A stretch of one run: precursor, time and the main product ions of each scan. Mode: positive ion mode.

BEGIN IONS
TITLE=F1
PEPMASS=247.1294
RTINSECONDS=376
149.0128 36
163.0121 12
173.0874 11
187.0903 15
191.1227 14
201.0540 32
203.1678 24
205.2334 18
219.1057 100
229.1074 92
END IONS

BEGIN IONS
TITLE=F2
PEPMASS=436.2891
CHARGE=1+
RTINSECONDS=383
292.1836 15
334.2919 10
373.3397 61
376.2362 12
378.3013 70
391.2727 58
392.2370 13
400.4836 11
418.3127 100
419.2903 45
END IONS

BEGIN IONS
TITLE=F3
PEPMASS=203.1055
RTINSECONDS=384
74.1076 100
112.0954 29
133.1059 11
140.0721 17
155.0520 99
159.1315 14
161.8573 20
170.0906 12
175.0865 43
185.0641 57
END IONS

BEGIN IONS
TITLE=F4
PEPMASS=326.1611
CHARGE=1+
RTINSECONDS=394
219.1237 26
243.1618 41
266.1031 12
267.2480 20
281.2778 14
290.3133 14
291.3053 17
298.2483 16
308.2256 100
309.2305 56
END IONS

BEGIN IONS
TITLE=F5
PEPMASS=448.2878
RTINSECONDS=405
140.9750 17
289.1006 12
290.1353 13
331.3237 16
346.2106 21
372.2445 22
390.2897 44
393.0550 49
430.3207 50
431.2494 100
END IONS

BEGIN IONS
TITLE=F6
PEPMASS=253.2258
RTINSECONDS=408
122.9960 7
192.9645 10
195.0683 13
197.0594 10
207.1538 9
211.0045 12
217.1194 20
225.1701 19
235.0856 100
236.1145 9
END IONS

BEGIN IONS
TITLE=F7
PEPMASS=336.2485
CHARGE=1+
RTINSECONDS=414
251.0768 4
252.1458 20
276.2341 8
277.2832 4
290.3106 4
300.2943 4
304.2295 4
309.2164 3
318.2130 100
319.2329 10
END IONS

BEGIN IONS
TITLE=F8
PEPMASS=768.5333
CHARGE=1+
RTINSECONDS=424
393.3661 100
485.3096 38
532.3384 19
626.4330 20
670.6855 35
683.0236 24
708.5967 19
748.7689 20
750.5545 69
751.4456 57
END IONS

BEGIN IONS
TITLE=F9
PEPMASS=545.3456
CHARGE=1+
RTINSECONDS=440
169.0894 17
170.0678 72
376.3375 100
457.4019 20
460.1405 18
471.3336 19
485.3212 74
486.9489 27
527.2753 61
528.3860 32
END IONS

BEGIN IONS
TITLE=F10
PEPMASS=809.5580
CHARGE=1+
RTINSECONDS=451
208.0033 22
433.3351 19
434.2631 100
603.8513 20
725.0433 22
752.1297 17
765.0010 17
778.9403 16
791.5911 21
792.5262 26
END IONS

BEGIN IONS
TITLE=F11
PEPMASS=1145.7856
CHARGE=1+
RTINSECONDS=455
971.7835 44
992.0503 39
1006.6250 68
1040.6394 30
1043.9169 37
1060.6464 96
1061.5100 100
1102.0544 52
1124.0887 100
1127.3895 51
END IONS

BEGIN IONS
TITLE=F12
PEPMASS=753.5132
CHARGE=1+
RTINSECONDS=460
149.0058 2
176.0205 2
278.0580 2
318.1537 2
336.7586 3
376.2578 59
377.2616 100
378.2640 58
458.6948 2
528.7006 2
END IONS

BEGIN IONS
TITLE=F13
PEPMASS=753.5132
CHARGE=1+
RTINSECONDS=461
376.3079 57
377.2813 100
378.2903 63
END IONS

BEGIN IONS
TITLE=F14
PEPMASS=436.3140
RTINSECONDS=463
227.2264 3
322.1733 4
324.9471 4
352.1894 4
376.2780 36
377.3468 100
378.3420 38
417.4677 3
418.4217 21
419.4046 9
END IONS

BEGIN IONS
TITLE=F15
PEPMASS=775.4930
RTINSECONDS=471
398.2400 64
399.2428 100
400.2456 56
END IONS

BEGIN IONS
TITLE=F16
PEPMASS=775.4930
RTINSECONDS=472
398.3327 64
399.3116 100
400.3034 56
END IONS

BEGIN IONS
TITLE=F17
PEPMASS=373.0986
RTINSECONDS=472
111.9657 51
128.9531 100
159.0524 67
245.0497 50
288.1705 83
334.2369 62
END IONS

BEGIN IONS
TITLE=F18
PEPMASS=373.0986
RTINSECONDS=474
263.1915 10
273.2923 12
277.1464 11
288.0763 15
311.2325 15
312.9177 25
315.2343 31
326.9433 15
355.2633 100
356.3464 32
END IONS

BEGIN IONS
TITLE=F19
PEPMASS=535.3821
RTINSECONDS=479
142.1222 100
160.1327 86
376.2578 22
END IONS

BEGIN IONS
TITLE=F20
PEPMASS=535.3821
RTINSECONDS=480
142.0199 10
160.0374 16
376.2531 89
516.1259 3
517.4100 100
END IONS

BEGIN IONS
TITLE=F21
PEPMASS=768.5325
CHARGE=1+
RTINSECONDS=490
161.1384 6
376.3200 46
393.3595 67
463.1384 7
627.5238 6
644.7834 6
670.5944 8
725.8322 13
750.2181 12
751.5921 100
END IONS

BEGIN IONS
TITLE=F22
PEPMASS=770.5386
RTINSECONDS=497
375.9894 26
377.4542 29
465.3360 58
531.3011 45
708.5468 24
710.8411 36
727.0561 27
735.0163 23
752.5301 47
753.5005 100
END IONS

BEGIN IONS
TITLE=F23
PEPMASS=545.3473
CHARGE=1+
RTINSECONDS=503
170.1972 72
376.3818 100
377.4228 23
471.4174 13
485.3745 21
487.5302 26
499.0159 16
501.2152 12
527.2747 45
528.1953 27
END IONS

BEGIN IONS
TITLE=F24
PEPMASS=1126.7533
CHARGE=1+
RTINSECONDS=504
770.4349 14
986.5121 14
1006.3868 31
1039.6362 18
1042.1373 100
1058.6257 22
1068.3373 17
1069.6530 33
1081.8601 14
1109.4657 57
END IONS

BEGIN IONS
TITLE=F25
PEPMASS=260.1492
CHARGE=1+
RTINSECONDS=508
176.1327 16
200.0824 14
201.1409 14
204.1576 17
215.9996 33
218.0647 45
232.2045 12
241.2159 12
242.1139 81
243.0682 100
END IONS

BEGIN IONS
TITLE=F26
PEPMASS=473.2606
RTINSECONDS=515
341.2614 12
374.3050 100
388.1950 18
413.2285 26
414.4247 15
415.2935 20
417.2719 56
428.4500 10
455.2385 74
456.3048 38
END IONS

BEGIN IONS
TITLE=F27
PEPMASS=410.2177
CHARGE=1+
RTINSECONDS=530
156.1379 1
254.1743 1
326.1618 2
327.1454 1
336.1461 2
392.2089 1
410.2183 100
END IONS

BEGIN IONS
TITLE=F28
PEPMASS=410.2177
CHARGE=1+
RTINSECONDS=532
137.9764 21
156.0259 38
254.0402 40
326.1630 19
327.1262 35
336.1560 38
350.2717 19
391.4671 23
392.3317 100
393.2726 55
END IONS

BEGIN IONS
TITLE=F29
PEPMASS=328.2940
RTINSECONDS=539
105.0331 42
149.0592 34
150.0633 23
179.1031 55
180.1072 34
205.0849 68
206.0884 100
226.8849 28
240.1654 29
310.1516 69
END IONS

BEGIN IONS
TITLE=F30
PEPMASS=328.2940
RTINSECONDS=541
180.1194 15
205.0488 26
206.0395 50
207.1207 12
240.1063 12
251.0278 26
252.0556 12
252.9500 27
310.1768 100
311.1783 81
END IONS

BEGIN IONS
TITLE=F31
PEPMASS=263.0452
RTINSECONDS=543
113.0442 11
135.0713 8
141.0230 100
148.9962 6
163.0801 11
175.0684 7
205.0768 6
207.0623 12
217.0541 64
245.1403 98
END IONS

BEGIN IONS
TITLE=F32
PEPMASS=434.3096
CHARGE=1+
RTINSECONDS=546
321.0298 14
323.0323 23
335.2420 8
350.1868 9
376.2510 100
377.2863 13
378.2908 10
415.3154 12
416.2769 52
417.2414 17
END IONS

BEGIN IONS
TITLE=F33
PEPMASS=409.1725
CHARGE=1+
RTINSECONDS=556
327.2216 15
336.2304 11
349.1954 9
363.3203 9
374.3485 9
390.2558 10
391.3225 54
392.2655 60
393.3864 11
394.3137 100
END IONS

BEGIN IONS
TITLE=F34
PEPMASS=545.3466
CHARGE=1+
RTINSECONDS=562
413.3345 59
446.2405 45
469.3387 29
471.3951 40
485.3141 100
487.3565 28
501.1496 36
511.4334 64
527.3442 91
528.3868 86
END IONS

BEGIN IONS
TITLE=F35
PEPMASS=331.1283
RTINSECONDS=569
83.0435 9
174.9427 64
227.0127 12
231.0964 40
247.1522 10
252.9689 18
271.2195 13
275.0685 100
313.1766 43
314.1334 10
END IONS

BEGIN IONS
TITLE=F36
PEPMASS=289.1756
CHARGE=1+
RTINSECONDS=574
88.0354 25
106.0188 74
107.0346 14
149.0052 20
201.2069 12
229.2202 15
243.1951 24
261.2278 40
270.2648 16
271.1630 100
END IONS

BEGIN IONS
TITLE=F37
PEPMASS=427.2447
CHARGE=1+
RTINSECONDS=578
129.0260 12
184.9340 11
269.1965 67
287.2821 11
315.2894 11
353.4016 11
367.2488 17
372.2906 8
409.3041 36
410.2822 100
END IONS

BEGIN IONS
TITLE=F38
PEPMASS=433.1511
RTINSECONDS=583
215.1395 12
223.0373 13
245.0053 15
279.1209 33
321.0585 40
335.2390 16
376.2803 4
377.1600 100
388.2233 4
415.3785 6
END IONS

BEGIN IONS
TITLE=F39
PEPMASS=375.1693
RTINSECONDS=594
263.0662 3
293.1674 5
302.1838 3
319.1107 100
357.2589 4
358.2682 4
END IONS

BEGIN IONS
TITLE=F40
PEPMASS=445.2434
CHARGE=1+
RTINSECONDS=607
277.1825 8
325.1984 9
360.0968 11
371.2874 5
389.2798 11
426.7387 18
427.4189 19
428.4437 19
429.1837 100
436.8839 10
END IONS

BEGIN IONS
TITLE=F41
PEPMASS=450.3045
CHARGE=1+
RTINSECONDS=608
392.2923 100
393.1581 5
394.1276 13
432.0933 11
433.2903 3
END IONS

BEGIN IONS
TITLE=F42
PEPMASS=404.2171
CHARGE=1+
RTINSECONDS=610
302.2236 20
320.1498 30
332.3005 32
341.3173 19
344.2633 17
346.3505 18
347.3242 17
386.2795 100
387.3181 56
395.9860 16
END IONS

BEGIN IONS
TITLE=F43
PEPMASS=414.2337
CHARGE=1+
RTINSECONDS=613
329.1476 10
330.1494 8
353.3751 12
354.2179 30
356.1324 22
357.1506 22
369.0081 16
378.2821 8
396.1062 100
397.2495 57
END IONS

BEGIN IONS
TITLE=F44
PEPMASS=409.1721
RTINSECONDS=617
293.0366 11
335.2836 11
349.3032 31
351.1974 11
363.3945 11
365.0565 11
374.4089 12
377.3569 21
391.3054 100
392.3501 50
END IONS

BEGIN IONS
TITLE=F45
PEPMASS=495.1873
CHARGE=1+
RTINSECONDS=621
311.3643 6
369.2014 6
392.3050 7
410.0656 5
435.3414 14
437.4214 10
439.2203 100
449.4046 4
477.2512 35
478.2621 5
END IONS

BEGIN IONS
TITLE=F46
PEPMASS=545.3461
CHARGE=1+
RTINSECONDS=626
443.5209 19
460.1476 31
469.4134 37
485.2185 24
487.1780 100
501.1557 36
502.1109 26
515.3792 15
527.1930 70
527.9187 27
END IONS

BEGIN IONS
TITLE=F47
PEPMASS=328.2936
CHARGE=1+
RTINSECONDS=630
98.9832 6
105.0329 66
106.0362 32
205.0852 42
206.0885 66
226.8848 7
234.0394 5
282.1201 4
292.2234 11
310.1507 100
END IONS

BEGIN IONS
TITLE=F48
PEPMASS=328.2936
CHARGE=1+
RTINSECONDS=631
105.0561 15
106.0655 6
205.0247 25
206.1422 43
250.9117 7
252.0721 5
253.0527 12
292.2435 21
310.1433 100
311.1949 15
END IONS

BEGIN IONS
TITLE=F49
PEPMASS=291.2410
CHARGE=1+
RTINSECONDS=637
137.1003 14
151.0073 12
207.1290 22
217.1635 17
233.1662 13
235.1098 13
245.1502 12
255.3128 11
273.1704 100
274.2587 21
END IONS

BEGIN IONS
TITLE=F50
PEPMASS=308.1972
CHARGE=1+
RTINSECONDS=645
207.1072 100
224.1823 49
225.0970 9
290.1791 15
291.1884 24
END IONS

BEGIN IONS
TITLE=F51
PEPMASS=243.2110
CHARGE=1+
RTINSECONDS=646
131.0884 23
145.0660 24
147.0683 20
159.0441 48
161.0451 28
173.0927 100
175.1223 15
187.0996 69
201.1404 31
215.1708 29
END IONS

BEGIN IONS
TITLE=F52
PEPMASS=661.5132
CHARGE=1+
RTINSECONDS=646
140.1428 100
362.2646 14
448.3000 5
474.3894 100
475.3710 4
522.3738 47
540.4370 7
587.4364 20
643.4986 21
661.5099 19
END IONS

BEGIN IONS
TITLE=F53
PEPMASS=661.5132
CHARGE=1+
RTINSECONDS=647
474.4441 19
522.4483 100
549.4838 8
587.6066 5
643.5812 67
END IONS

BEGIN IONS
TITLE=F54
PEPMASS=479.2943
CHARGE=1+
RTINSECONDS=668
367.2711 50
392.3962 59
394.2449 15
419.3921 31
421.4936 18
433.4916 13
435.3003 12
461.2636 100
462.3441 31
467.9587 16
END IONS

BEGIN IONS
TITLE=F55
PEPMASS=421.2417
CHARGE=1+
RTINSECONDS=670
146.9818 2
235.1168 3
236.1259 3
253.1307 3
291.1931 40
321.1419 6
375.2504 15
376.2577 100
END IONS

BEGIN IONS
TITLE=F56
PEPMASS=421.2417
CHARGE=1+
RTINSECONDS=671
319.1317 100
320.1474 4
337.1483 20
375.2570 9
376.3073 29
403.2415 5
END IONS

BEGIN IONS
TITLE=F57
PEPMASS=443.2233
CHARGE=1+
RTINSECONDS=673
233.0714 25
323.1888 25
324.2580 26
358.1949 28
383.1718 31
385.1761 27
407.1227 30
408.2469 15
425.2408 100
426.2415 45
END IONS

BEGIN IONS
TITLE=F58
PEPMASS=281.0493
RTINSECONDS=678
151.0834 3
165.1521 4
179.1723 4
184.1281 3
225.1789 3
245.2219 39
246.2313 23
262.2581 7
263.2332 100
264.2220 61
END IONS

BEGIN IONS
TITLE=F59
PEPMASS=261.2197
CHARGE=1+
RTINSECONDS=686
121.0108 6
135.0043 11
147.0616 6
149.0446 14
161.0497 7
163.0599 18
173.0726 7
177.0632 9
233.1552 7
243.1443 100
END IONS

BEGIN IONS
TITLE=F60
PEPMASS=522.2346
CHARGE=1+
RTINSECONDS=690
337.4075 6
436.9661 6
449.1948 100
462.3970 10
464.1572 7
466.2796 7
503.8369 13
504.6534 33
505.3801 28
513.4763 8
END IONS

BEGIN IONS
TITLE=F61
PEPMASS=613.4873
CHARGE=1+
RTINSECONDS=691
318.2874 85
355.1487 24
473.8787 22
501.5573 29
528.1964 40
553.4196 64
554.2073 28
555.8512 25
595.4963 82
596.3786 100
END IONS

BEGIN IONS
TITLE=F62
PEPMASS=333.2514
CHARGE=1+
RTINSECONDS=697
123.0892 8
193.0400 13
195.1221 9
203.1179 8
211.0807 21
259.2157 8
273.2108 19
287.3270 15
315.2019 100
316.2245 16
END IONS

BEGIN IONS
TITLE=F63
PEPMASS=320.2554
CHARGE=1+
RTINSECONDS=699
222.2114 11
243.1267 11
260.1292 9
261.1101 16
264.1113 23
274.1823 9
292.3293 10
301.3366 29
302.2451 100
303.1978 37
END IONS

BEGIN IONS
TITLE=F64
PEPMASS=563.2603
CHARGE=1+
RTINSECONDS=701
339.3180 39
404.4880 36
503.2437 53
505.2224 59
507.3319 47
517.5165 26
527.4169 28
544.6174 30
545.2241 100
546.2125 47
END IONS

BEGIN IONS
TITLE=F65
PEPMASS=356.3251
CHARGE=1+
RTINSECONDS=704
92.8943 35
128.9535 55
149.0592 100
150.0616 52
222.0667 37
234.1174 39
267.9961 35
305.8314 34
318.2397 47
345.3116 35
END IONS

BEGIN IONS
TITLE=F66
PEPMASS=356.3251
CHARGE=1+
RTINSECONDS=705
192.1445 16
234.1837 22
293.1786 17
296.2584 25
300.1854 20
310.2520 16
318.2688 34
320.3226 19
338.3076 100
339.2647 45
END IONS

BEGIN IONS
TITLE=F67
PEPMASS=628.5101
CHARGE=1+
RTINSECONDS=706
140.0783 6
377.3509 3
474.5089 6
489.4723 29
490.4694 6
515.5239 6
516.4852 100
517.4520 15
611.4770 5
END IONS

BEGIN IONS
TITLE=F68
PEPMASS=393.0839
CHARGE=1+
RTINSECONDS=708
151.0148 6
163.0149 12
207.1120 11
239.0459 8
308.1960 58
309.1990 16
337.0223 100
374.2421 20
375.2452 8
393.0847 59
END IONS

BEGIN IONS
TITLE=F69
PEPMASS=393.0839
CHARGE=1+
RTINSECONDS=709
290.1760 4
307.2011 4
308.1925 27
309.1772 12
333.2183 3
337.0313 73
374.3130 100
375.2686 81
376.2818 44
END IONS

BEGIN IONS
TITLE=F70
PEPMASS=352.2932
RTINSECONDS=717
268.0338 12
270.2186 28
292.1793 23
293.0575 12
294.2961 38
307.3839 11
316.1888 14
334.2926 98
335.3133 100
352.2913 67
END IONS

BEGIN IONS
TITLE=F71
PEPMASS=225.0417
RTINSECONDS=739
105.0329 19
109.1005 4
123.1162 5
184.8879 7
189.1629 5
207.1733 8
208.0317 10
208.1777 5
209.0279 100
211.0071 11
END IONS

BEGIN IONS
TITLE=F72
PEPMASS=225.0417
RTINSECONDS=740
104.9474 8
109.0220 6
123.0018 10
179.1619 12
189.1420 13
190.2004 11
207.0954 61
208.0749 32
208.9740 100
210.9583 11
END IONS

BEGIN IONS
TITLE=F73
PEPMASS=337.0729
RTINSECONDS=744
149.1055 7
195.1096 7
225.2263 6
277.0900 20
279.1315 16
281.2688 6
301.2472 17
309.3531 11
318.3507 7
319.2292 100
END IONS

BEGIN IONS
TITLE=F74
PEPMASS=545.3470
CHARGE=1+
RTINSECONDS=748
249.0940 27
263.1505 30
447.3869 28
460.1589 34
463.1991 24
485.0750 42
486.6900 26
487.3890 21
501.0463 23
527.2164 100
END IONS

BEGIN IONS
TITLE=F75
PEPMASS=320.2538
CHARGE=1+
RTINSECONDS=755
263.0491 58
264.1131 100
301.3298 7
302.2470 18
303.2656 9
END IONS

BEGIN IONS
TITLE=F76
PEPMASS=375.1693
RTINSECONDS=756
263.0460 26
319.1082 100
375.1707 98
END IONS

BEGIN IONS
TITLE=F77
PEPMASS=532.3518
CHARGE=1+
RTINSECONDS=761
375.1644 2
431.2469 26
487.2873 100
515.4257 9
END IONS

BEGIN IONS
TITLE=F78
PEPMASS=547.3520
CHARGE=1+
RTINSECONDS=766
362.3441 25
392.2676 5
448.3147 7
471.5539 10
487.2690 100
488.1161 12
489.4178 10
529.3071 32
530.3891 17
538.7260 13
END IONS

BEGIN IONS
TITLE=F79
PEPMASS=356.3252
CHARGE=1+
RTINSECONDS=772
128.9531 13
149.0584 14
150.0624 12
199.0699 10
233.1152 23
234.1190 42
282.1333 9
310.1875 18
318.2392 100
345.9619 9
END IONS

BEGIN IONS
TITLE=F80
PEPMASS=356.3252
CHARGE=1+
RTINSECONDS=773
233.0870 38
234.1539 52
268.0333 14
284.2691 16
300.2572 18
310.2616 27
313.2664 12
318.2831 97
338.2451 100
339.3222 26
END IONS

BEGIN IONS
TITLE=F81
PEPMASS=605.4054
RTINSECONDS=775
265.2724 6
267.3162 3
509.4097 8
531.5983 2
545.6075 4
546.5099 18
547.4385 100
587.4387 4
588.4654 4
END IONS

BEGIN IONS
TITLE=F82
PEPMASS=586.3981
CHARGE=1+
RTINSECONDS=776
195.0437 35
392.2404 12
460.1481 17
487.3835 46
526.3391 64
527.3104 19
544.1899 9
545.3029 14
568.3219 30
569.3026 100
END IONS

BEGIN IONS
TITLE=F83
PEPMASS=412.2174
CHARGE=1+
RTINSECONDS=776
257.0885 5
271.0918 3
298.0783 5
313.1508 17
328.1610 3
355.1485 100
356.1564 52
412.2184 20
END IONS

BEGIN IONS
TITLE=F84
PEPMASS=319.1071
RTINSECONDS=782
263.0459 100
319.1082 64
END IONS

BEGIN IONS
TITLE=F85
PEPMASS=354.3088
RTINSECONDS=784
102.9905 97
175.0728 59
233.2002 11
298.1635 5
299.2171 5
309.7565 6
318.2733 100
319.3748 6
336.2376 41
337.3553 34
END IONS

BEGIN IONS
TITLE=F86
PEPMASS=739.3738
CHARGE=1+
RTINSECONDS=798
253.1062 26
531.2392 14
532.3547 14
541.3087 12
545.4227 100
641.4270 18
679.3636 23
695.1434 24
721.3110 39
722.4793 20
END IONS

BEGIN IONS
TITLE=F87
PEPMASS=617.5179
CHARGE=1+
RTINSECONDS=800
320.3082 45
532.3737 100
533.3872 18
545.4882 17
557.5322 9
559.3790 62
573.7386 17
591.9742 8
599.4012 26
600.5231 37
END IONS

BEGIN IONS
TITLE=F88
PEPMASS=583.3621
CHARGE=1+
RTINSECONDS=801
468.4576 17
485.3382 15
498.4859 15
499.3494 15
523.3214 13
525.3627 93
553.2930 15
565.3673 67
566.4975 21
583.3572 100
END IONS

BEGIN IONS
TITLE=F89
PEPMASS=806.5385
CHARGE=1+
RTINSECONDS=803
320.2368 100
509.3365 52
607.4764 17
621.6944 7
701.6754 2
719.5356 7
721.4991 2
722.2825 3
788.5017 8
789.6796 5
END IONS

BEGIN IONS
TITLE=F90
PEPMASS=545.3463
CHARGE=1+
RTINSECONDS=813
469.2715 33
483.5172 29
487.4327 49
489.3622 40
509.3401 35
526.4545 30
527.3900 42
528.2091 79
536.5878 65
545.3530 100
END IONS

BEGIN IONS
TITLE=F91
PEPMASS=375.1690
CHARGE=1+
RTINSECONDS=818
263.0460 46
319.1082 100
375.1709 60
END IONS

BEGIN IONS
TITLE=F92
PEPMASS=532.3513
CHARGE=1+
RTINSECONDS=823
195.0022 15
320.1120 3
339.2881 7
375.1704 44
376.1740 97
431.2319 23
432.2361 100
487.2953 3
488.2985 44
END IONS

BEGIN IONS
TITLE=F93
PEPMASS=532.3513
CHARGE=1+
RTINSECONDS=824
194.9585 2
431.3333 5
432.2589 20
487.3436 12
488.3329 100
516.4268 5
END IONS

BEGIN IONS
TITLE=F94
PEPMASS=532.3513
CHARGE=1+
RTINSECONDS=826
319.1085 5
375.1709 100
431.2329 73
487.2957 24
END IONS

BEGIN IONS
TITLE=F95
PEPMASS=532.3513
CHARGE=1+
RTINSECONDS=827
431.2934 26
487.3316 100
515.3445 5
END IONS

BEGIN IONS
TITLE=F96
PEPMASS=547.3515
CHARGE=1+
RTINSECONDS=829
431.3896 3
487.2834 100
488.4548 9
489.4419 5
501.3820 3
503.2095 3
529.3280 21
530.3505 11
538.6118 22
547.3569 60
END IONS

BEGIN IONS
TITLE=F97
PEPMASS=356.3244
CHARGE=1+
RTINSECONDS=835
234.1657 23
284.3478 28
296.1502 20
300.2029 15
313.1299 61
318.3556 39
320.2979 29
338.2639 100
339.3440 48
347.8003 17
END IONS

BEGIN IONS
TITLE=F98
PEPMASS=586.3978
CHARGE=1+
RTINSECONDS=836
195.0010 46
387.2183 28
392.3116 17
487.3470 100
526.3275 100
542.4760 15
543.3172 14
545.1874 15
568.7482 85
569.5320 57
END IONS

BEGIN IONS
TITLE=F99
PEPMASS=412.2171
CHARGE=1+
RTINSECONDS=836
257.0889 4
313.1513 21
328.1617 2
355.1489 100
356.1568 76
369.2136 4
412.2192 76
END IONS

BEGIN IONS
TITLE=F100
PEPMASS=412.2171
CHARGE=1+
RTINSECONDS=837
313.1525 8
355.1918 36
356.1858 100
357.1108 4
369.2437 14
394.3019 2
END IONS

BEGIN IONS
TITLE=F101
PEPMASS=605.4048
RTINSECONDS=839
265.2577 6
509.2864 7
545.1235 2
546.4338 22
547.3397 100
END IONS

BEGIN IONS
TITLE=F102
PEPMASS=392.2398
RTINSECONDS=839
306.1799 19
307.1834 56
308.1859 84
364.2487 2
374.2395 4
392.2435 100
END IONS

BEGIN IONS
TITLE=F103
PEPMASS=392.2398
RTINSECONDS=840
224.0980 3
289.2076 5
290.1922 9
306.2506 29
307.2288 100
308.2045 70
309.1777 8
363.2891 6
364.2824 3
374.3021 60
END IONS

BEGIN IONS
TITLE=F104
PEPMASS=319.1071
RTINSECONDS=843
263.0460 100
319.1084 64
END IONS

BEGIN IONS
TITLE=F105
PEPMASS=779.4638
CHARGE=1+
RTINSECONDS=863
576.9966 40
594.6570 93
694.4387 76
695.2872 71
735.2070 77
740.9974 46
744.6252 45
747.5823 42
761.5859 100
762.3694 39
END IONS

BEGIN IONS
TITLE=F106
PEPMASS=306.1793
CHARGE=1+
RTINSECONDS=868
183.1132 14
184.1065 16
210.2692 9
222.1320 58
223.0977 78
224.1817 8
250.2076 7
271.2523 30
288.2843 16
289.2684 100
END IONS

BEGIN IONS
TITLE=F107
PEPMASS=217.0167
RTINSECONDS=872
129.0251 22
148.9901 35
155.0532 72
156.9828 100
157.9819 22
159.0268 22
173.0264 79
174.8675 40
175.9470 42
199.0883 90
END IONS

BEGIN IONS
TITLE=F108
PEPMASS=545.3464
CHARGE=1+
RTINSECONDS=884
243.2045 25
282.1523 47
284.1483 23
485.3986 40
487.2233 53
499.8289 31
502.1229 23
527.5381 100
528.5934 25
536.7457 23
END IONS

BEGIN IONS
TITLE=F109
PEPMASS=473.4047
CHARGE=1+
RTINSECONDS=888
388.1494 24
389.1995 25
415.2174 41
417.3719 67
418.4243 20
431.2307 100
437.2776 24
438.3903 21
455.3126 83
456.2506 80
END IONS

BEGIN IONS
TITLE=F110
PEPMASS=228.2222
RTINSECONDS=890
115.0494 2
191.1110 7
192.1035 6
193.1378 39
210.2129 15
211.1475 100
END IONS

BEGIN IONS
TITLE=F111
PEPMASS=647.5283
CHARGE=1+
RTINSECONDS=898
396.4270 8
508.4155 74
509.4457 9
526.4680 11
535.4410 100
536.4576 15
600.5160 35
629.4858 15
630.3956 8
647.5317 70
END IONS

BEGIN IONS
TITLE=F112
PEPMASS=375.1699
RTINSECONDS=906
167.1035 3
255.2309 10
256.2344 2
263.0459 58
319.1081 100
375.1706 44
END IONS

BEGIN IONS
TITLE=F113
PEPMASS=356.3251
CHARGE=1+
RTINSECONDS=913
227.0769 45
271.1496 4
282.2560 2
320.2397 100
338.3215 11
339.2039 24
END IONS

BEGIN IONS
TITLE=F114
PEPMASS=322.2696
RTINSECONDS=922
124.0590 8
198.1798 11
236.1812 10
262.3054 9
266.1605 10
286.2900 12
290.2480 12
303.2845 20
304.2232 100
305.2730 80
END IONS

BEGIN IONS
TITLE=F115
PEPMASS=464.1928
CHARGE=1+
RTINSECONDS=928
91.8842 17
128.9528 42
156.0389 14
270.2395 37
275.0061 24
339.2762 15
351.9191 14
352.0408 32
407.1012 27
408.1032 100
END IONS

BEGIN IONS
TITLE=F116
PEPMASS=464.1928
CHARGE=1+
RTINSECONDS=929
379.0673 3
382.9399 3
404.3191 4
405.2751 5
407.2086 8
408.1611 26
445.5202 5
446.4723 26
447.2021 100
455.0575 3
END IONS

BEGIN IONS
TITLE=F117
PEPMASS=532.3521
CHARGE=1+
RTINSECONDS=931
319.1078 14
375.1701 100
431.2325 28
487.2951 4
532.3493 12
END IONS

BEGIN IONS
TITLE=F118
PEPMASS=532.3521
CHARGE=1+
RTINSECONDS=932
431.2534 28
487.2753 100
487.9496 3
515.4645 4
END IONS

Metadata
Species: Homo sapiens
Mass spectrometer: LTQ Orbitrap Velos
Material: Calu-3 2B4 cells
Treatment: mock infection
Method: lipidomics, positive mode
Time: 7 hours
Dataset: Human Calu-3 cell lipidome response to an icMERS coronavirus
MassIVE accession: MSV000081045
